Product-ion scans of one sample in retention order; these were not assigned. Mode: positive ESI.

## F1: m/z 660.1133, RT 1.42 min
Mass  Relative intensity
471.0734  7
454.0628  9
453.0605  89
300.0393  2
283.0329  4
282.0283  100
265.0211  2
264.0178  78
256.0481  9
246.0083  4
238.0399  8

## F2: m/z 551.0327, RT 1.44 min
Mass  Relative intensity
453.0610  73
361.9884  4
282.0285  100
264.0180  84
256.0483  4
238.0379  12
177.8303  3
120.0807  4
99.0478  3
75.9685  3

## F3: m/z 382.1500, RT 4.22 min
Mass  Relative intensity
382.1550  34
251.1162  4
250.1122  100
194.0497  26
182.0497  70
86.0967  2

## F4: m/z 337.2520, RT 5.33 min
Mass  Relative intensity
337.2499  100
319.2420  46
309.2572  28
293.2268  11
255.1745  24
237.1633  13
227.1438  20
225.1639  12
223.1484  10
209.1329  31
199.1481  12
171.1169  12
159.1169  10
145.1014  18
143.0854  11
119.0858  9
107.0854  15
95.0856  15

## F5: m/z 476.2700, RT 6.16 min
Mass  Relative intensity
476.2762  19
452.8600  3
434.2361  6
433.2336  100
415.2223  28
353.2645  4
313.2736  36
308.8576  3
299.6795  4
195.0024  5
193.9622  3
120.9663  19
112.9812  4
104.1075  3
57.0705  4

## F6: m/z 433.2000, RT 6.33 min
Mass  Relative intensity
433.2028  100
415.1941  12
228.9786  7
212.9843  6
211.9759  3
210.9680  16
192.9576  7
190.9633  39
172.9524  95
154.9417  35
136.9310  12

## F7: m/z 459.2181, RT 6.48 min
Mass  Relative intensity
459.2185  100
441.2076  32
403.1941  2
228.9787  9
210.9683  10
198.9681  2
190.9632  28
172.9524  92
154.9417  27
136.9311  7

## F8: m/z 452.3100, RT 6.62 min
Mass  Relative intensity
452.3148  19
435.3073  2
434.3036  17
378.2779  5
299.3150  4
298.3103  47
281.3031  10
280.2999  100
155.0105  7
115.0366  6
98.9842  3
95.0857  2
84.0810  9
83.0858  2
69.0701  3
58.0655  2
57.0703  3
55.0547  2

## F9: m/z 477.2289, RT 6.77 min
Mass  Relative intensity
477.2293  100
459.2195  6
451.1981  3
421.2037  11
367.8472  4
341.2380  7
306.3154  13
246.9883  4
228.9785  46
210.9682  39
190.9626  26
172.9526  89
154.9417  38
136.9310  6
107.0361  3
81.0701  3
78.9062  3
58.0660  3

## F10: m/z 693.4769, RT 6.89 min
Mass  Relative intensity
693.4772  100
130.8600  6
86.0968  10
72.0809  9
70.0656  7
65.9091  5

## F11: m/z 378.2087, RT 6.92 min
Mass  Relative intensity
378.2099  8
361.2751  7
355.1928  51
353.1812  4
338.1850  7
337.1816  100
336.8840  4
335.1657  49
333.1501  14
154.8312  3
123.0443  15
90.0705  3

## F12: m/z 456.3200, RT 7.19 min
Mass  Relative intensity
456.3221  100
322.2794  4
321.2763  46
249.2710  2
221.7883  2
128.9001  2
118.9773  2
115.0365  14
91.9280  4
85.0285  3

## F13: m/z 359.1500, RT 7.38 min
Mass  Relative intensity
359.1521  100
317.1786  20
223.0269  17
215.0211  14
211.0260  16
207.0321  13
203.0216  43
201.0056  16
199.0264  23
189.0058  52
185.0108  45
174.9898  42
169.0159  22
157.0154  26
155.0000  20
143.0002  18
140.9847  20
131.0005  25

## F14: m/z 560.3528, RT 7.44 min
Mass  Relative intensity
332.1437  100
330.1285  50
328.1122  26
326.0986  14
317.1205  10
301.0878  10
287.0734  7
284.1227  9
276.0793  10
264.0804  15
263.0734  13
183.9827  11
165.9717  11
151.9775  9
129.9708  9
90.9479  12
79.0545  29
55.9348  26

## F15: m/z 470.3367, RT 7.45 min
Mass  Relative intensity
470.3371  100
442.6782  2
397.3409  2
388.2524  2
322.2804  3
321.2768  53
213.0882  3
183.0423  3
169.1775  2
155.0104  2
90.9765  2

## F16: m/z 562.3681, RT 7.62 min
Mass  Relative intensity
326.1543  19
308.1436  100
306.1271  32
270.0917  21
269.0846  27
256.0755  31
255.0676  19
252.0811  27
251.0731  20
238.0649  23
151.9767  23
133.9663  16
131.9869  16
129.9713  20
113.9763  18
90.9476  32
72.9374  26
55.9349  38

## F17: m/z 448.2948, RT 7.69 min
Mass  Relative intensity
448.2953  100
309.0476  2
300.2384  3
299.2345  36
296.1729  2
263.1732  2
251.1277  2
237.1121  2
228.8187  2
223.0957  3
204.9780  4
195.0651  3
186.9680  14
183.0414  16
168.9567  2
155.0102  14
121.1012  2
98.9841  8

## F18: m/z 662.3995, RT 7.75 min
Mass  Relative intensity
360.1715  15
359.1673  100
358.1592  40
356.1452  8
340.1497  9
248.0494  7
239.0371  12
228.0603  5
214.0439  7
183.9820  19
179.9872  8
165.9720  19
165.0001  9
155.9874  5
151.9774  9
90.9480  12
72.9374  8
55.9349  24

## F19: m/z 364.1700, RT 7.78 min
Mass  Relative intensity
364.1661  33
231.0325  70
227.0380  31
225.0226  57
213.0216  59
205.0172  50
203.0012  43
191.0011  100
187.0058  48
183.0111  32
176.9858  79
171.0112  43
168.9958  29
159.0111  47
156.9957  29
144.9957  36
142.9797  48
132.9957  37

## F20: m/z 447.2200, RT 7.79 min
Mass  Relative intensity
447.2216  10
433.2042  17
411.3210  5
295.1016  6
204.9790  52
186.9682  100
184.0732  9
183.0420  59
172.9530  4
168.9578  21
155.0105  56
154.8821  5
98.9842  27
95.0855  5
89.9283  4
85.9869  4
77.0499  4

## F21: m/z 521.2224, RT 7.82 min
Mass  Relative intensity
454.2372  10
453.2354  100
422.2137  8
421.2073  38
349.3687  5
348.3622  18
335.1662  17
184.0734  9
156.9638  10
148.0040  5
134.9687  4
124.9375  7
112.8668  4
104.1069  6
92.8791  4
91.9281  7
85.0280  4
62.9820  18

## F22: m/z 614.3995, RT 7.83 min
Mass  Relative intensity
335.1628  13
334.1589  100
332.1426  17
295.0983  9
291.1036  6
278.0955  16
277.0881  15
275.0726  15
264.0800  6
256.0747  6
255.0674  6
183.9821  5
165.9719  6
151.9764  7
129.9711  6
90.9479  10
72.9374  8
55.9349  9

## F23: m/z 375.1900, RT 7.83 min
Mass  Relative intensity
335.1667  95
334.1591  100
333.1456  14
332.1428  13
295.0974  11
291.1028  6
278.0952  10
277.0879  13
275.0724  13
237.0573  8
183.9816  8
165.9716  7
151.9766  7
129.9712  7
113.9763  6
90.9477  10
72.9374  7
55.9349  12

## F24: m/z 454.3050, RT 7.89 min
Mass  Relative intensity
454.3039  100
423.2216  6
422.2109  7
421.2102  20
421.1611  2
319.2604  19
199.0721  1
196.9955  1
173.0204  2
169.0263  1
162.9590  1
158.0340  10
156.9642  11
124.9375  11
116.0209  1
110.0282  1
91.9269  1
62.9822  16

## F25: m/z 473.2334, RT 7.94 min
Mass  Relative intensity
473.2332  27
384.0816  8
228.7694  7
204.9787  43
186.9676  100
168.9570  12
106.8642  6
90.9766  12
52.9675  5

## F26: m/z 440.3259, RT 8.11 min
Mass  Relative intensity
440.3261  100
353.2324  1
346.9767  1
305.2809  9
249.1939  1
245.9602  1
199.0734  2
176.0447  1
160.0498  2
158.0338  16
129.9025  1
112.9998  2
109.1027  1

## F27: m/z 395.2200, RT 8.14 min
Mass  Relative intensity
349.1888  68
331.1778  100
313.1666  35
209.0836  21
203.0211  26
191.0217  20
189.0056  92
187.0265  24
185.0108  24
181.0519  21
177.0057  49
174.9901  87
173.0108  61
158.9952  36
145.0161  23
131.0000  19
116.9844  23
116.9720  45

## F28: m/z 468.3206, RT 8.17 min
Mass  Relative intensity
468.3212  100
319.2606  22
213.0886  3
187.0363  5
184.0732  18
181.2243  1
173.0565  2
172.0494  7
171.1153  2
139.9684  1
62.9821  1

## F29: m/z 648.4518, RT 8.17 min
Mass  Relative intensity
342.1489  30
329.1769  41
310.1584  100
201.9919  23
188.0129  14
185.9981  19
151.9771  45
142.0074  24
133.9659  27
131.9869  40
129.9712  34
113.9762  28
108.9583  23
90.9478  68
72.9374  39
71.9295  23
59.0494  23
55.9349  51

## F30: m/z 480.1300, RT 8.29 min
Mass  Relative intensity
448.2274  29
447.2246  100
277.3038  3
233.8489  4
196.9950  8
169.0269  3
156.9637  61
124.9376  39
106.9913  3
86.0963  5
65.9635  3
62.9821  75

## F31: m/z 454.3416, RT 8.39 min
Mass  Relative intensity
454.3422  100
305.2818  10
213.0887  1
172.0497  12
91.9292  1
85.0050  1
71.0674  1
68.0703  1
62.9822  1
60.9897  1

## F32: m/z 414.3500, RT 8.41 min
Mass  Relative intensity
414.3501  59
399.6953  4
343.0627  4
205.1236  5
191.1065  41
189.0911  6
177.0910  6
165.0913  7
151.0755  100
150.0677  20
104.8786  3
95.0856  4
91.9289  4
83.0858  4
81.0703  3
69.0701  3
58.0009  3

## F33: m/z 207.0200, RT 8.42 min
Mass  Relative intensity
184.0017  11
165.9911  6
156.9908  6
133.9747  40
116.9722  6
115.9642  100
113.9637  3

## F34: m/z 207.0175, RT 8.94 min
Mass  Relative intensity
184.0017  11
165.9911  5
156.9908  7
133.9747  41
131.9743  3
116.9722  7
115.9642  100
114.9652  2
113.9638  5

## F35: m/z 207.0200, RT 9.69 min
Mass  Relative intensity
184.0017  10
165.9908  6
165.1135  5
156.9907  8
133.9747  42
116.9719  6
115.9641  100
113.9637  3

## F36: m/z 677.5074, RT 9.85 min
Mass  Relative intensity
677.5143  100
590.4729  8
435.2872  23
418.9623  6
128.0324  21
113.8908  5
91.9278  8
77.1089  5
59.0497  6

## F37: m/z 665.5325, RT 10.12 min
Mass  Relative intensity
665.5336  100
406.6646  2
325.2328  10
115.0368  9
98.8652  1
84.9192  2
79.0269  1
59.0495  2

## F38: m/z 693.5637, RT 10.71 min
Mass  Relative intensity
693.5645  100
554.3972  1
540.7242  1
371.7302  1
363.4326  1
353.2655  11
188.1801  1
115.0366  7
91.9287  1
59.0495  2
59.0144  1

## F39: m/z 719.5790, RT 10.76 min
Mass  Relative intensity
719.5813  100
593.2864  4
584.8552  4
430.0262  4
379.2823  14
270.3139  3
115.0363  6
91.9286  12
84.9851  3
59.0493  3
50.9637  3
50.0444  3

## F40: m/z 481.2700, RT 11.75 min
Mass  Relative intensity
481.2646  100
449.2408  67
448.2268  6
292.7514  6
288.1514  5
226.9520  12
219.8835  5
218.9192  8
196.9949  5
158.9641  22
156.9640  30
124.9380  9
91.9277  10
90.9765  47
82.9450  7
75.0526  4
62.9821  28

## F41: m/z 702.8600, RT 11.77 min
Mass  Relative intensity
430.9153  2
362.9264  13
294.9382  5
226.9515  100
184.0733  5
158.9641  57
90.9766  50

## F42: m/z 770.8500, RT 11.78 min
Mass  Relative intensity
430.9138  6
362.9265  15
294.9383  4
226.9516  100
158.9641  59
90.9766  48

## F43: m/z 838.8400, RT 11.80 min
Mass  Relative intensity
430.9135  11
362.9263  19
294.9395  3
226.9515  100
158.9642  50
91.9303  3
90.9766  42

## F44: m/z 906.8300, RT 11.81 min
Mass  Relative intensity
430.9141  12
384.2894  2
362.9274  17
227.9572  3
226.9516  100
163.1193  2
158.9641  40
91.9280  5
90.9766  30

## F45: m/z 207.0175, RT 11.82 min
Mass  Relative intensity
184.0015  10
165.9909  6
156.9906  5
133.9746  40
116.9720  7
115.9640  100

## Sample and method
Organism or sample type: Mus musculus
Instrument: Q Exactive
Extract: methanol-water (1:1)
Material: caecum
Method: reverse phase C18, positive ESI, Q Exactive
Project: ABX 3D Mouse Plates 1-16
